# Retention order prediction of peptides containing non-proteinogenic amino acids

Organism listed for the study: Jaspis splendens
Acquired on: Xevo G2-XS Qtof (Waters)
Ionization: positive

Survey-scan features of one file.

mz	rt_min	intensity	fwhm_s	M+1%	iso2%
117.944	14.08	2.6e2	2	-	-
159.968	14.08	3.8e2	3	-	-
99.970	14.08	2.7e2	1	-	-
97.976	14.09	3.7e2	1	-	-
241.884	14.10	3.2e2	3	-	-
142.961	14.10	3.4e2	0	-	-
107.952	14.11	2.9e2	2	-	-
221.083	14.11	4.6e2	2	-	-
100.930	14.12	5.5e2	3	-	-
143.959	14.12	3.9e2	1	-	-
96.960	14.12	5.0e2	1	-	-
177.959	14.12	2.7e2	1	-	-
97.975	14.13	4.8e2	3	-	-
191.972	14.13	2.7e2	1	-	-
128.950	14.14	3.0e2	1	-	-
113.964	14.14	4.7e2	2	-	-
221.087	14.15	3.8e2	1	-	-
191.968	14.15	3.1e2	1	-	-
100.933	14.15	5.0e2	1	-	-
159.966	14.15	2.7e2	1	-	-
146.934	14.15	5.2e2	1	-	-
182.960	14.15	3.6e2	3	-	-
130.966	14.15	2.8e2	3	-	-
132.960	14.16	4.8e2	1	-	-
132.956	14.16	3.3e2	2	-	-
241.895	14.16	3.2e2	1	-	-
221.083	14.16	3.0e2	1	-	-
96.960	14.16	3.4e2	2	-	-
142.955	14.17	3.1e2	1	-	-
113.966	14.18	3.8e2	0	-	-
143.959	14.18	3.9e2	3	-	-
117.930	14.19	5.5e2	1	-	-
146.938	14.19	4.6e2	2	-	-
96.963	14.19	4.2e2	1	-	-
128.950	14.20	4.4e2	1	-	-
159.967	14.20	3.9e2	2	-	-
130.965	14.20	2.6e2	2	-	-
100.930	14.20	4.2e2	2	-	-
221.084	14.20	3.5e2	3	-	-
107.952	14.21	3.3e2	1	-	-
191.975	14.21	3.2e2	1	-	-
155.988	14.21	3.3e2	1	-	-
100.934	14.21	3.1e2	2	-	-
113.965	14.22	3.1e2	1	-	-
96.962	14.22	3.8e2	1	-	-
191.968	14.22	2.8e2	1	-	-
131.958	14.23	3.0e2	1	-	-
146.934	14.23	4.3e2	2	-	-
143.958	14.24	3.9e2	4	-	-
149.959	14.24	3.1e2	2	-	-
186.967	14.24	2.9e2	1	-	-
118.950	14.24	2.8e2	1	-	-
96.967	14.24	2.8e2	1	-	-
128.950	14.25	3.1e2	2	13	-
116.110	14.25	2.7e2	1	-	-
146.937	14.25	4.4e2	2	-	-
142.963	14.25	2.8e2	1	-	-
221.087	14.26	3.2e2	1	-	-
135.951	14.27	6.5e2	1	-	-
143.956	14.27	3.1e2	1	-	-
191.972	14.28	2.7e2	3	-	-
146.937	14.28	5.1e2	2	19	-
221.082	14.28	3.9e2	4	-	-
113.964	14.29	4.1e2	2	-	-
130.965	14.29	2.7e2	2	-	-
128.952	14.30	2.6e2	1	-	-
143.959	14.31	4.1e2	1	-	-
146.934	14.31	3.5e2	2	-	-
191.968	14.31	3.3e2	2	-	-
131.949	14.31	3.1e2	1	-	-
132.958	14.31	3.0e2	2	-	-
116.108	14.32	3.3e2	1	-	-
149.965	14.32	2.8e2	1	-	-
100.932	14.32	4.4e2	0	-	-
241.884	14.32	3.0e2	1	-	-
142.961	14.34	2.7e2	1	-	-
132.958	14.34	2.8e2	2	-	-
146.937	14.35	3.7e2	1	-	-
191.971	14.35	3.0e2	3	-	-
128.949	14.36	4.7e2	1	-	-
145.955	14.36	2.8e2	1	-	-
158.970	14.36	3.9e2	1	-	-
143.961	14.36	3.7e2	2	-	-
143.956	14.37	2.7e2	2	-	-
96.960	14.37	5.2e2	1	-	-
142.963	14.37	2.6e2	2	-	-
146.935	14.38	5.3e2	1	-	-
182.961	14.39	3.2e2	1	-	-
100.931	14.39	3.1e2	1	-	-
155.990	14.39	2.8e2	1	-	-
96.959	14.39	3.8e2	2	-	-
146.930	14.40	2.7e2	1	-	-
96.964	14.41	3.8e2	1	-	-
163.975	14.41	3.2e2	1	-	-
155.987	14.41	3.5e2	2	-	-
146.939	14.42	3.6e2	1	-	-
182.960	14.42	2.8e2	2	-	-
163.938	14.42	5.9e2	4	-	-
143.958	14.43	3.6e2	3	-	-
163.952	14.43	2.7e2	1	-	-
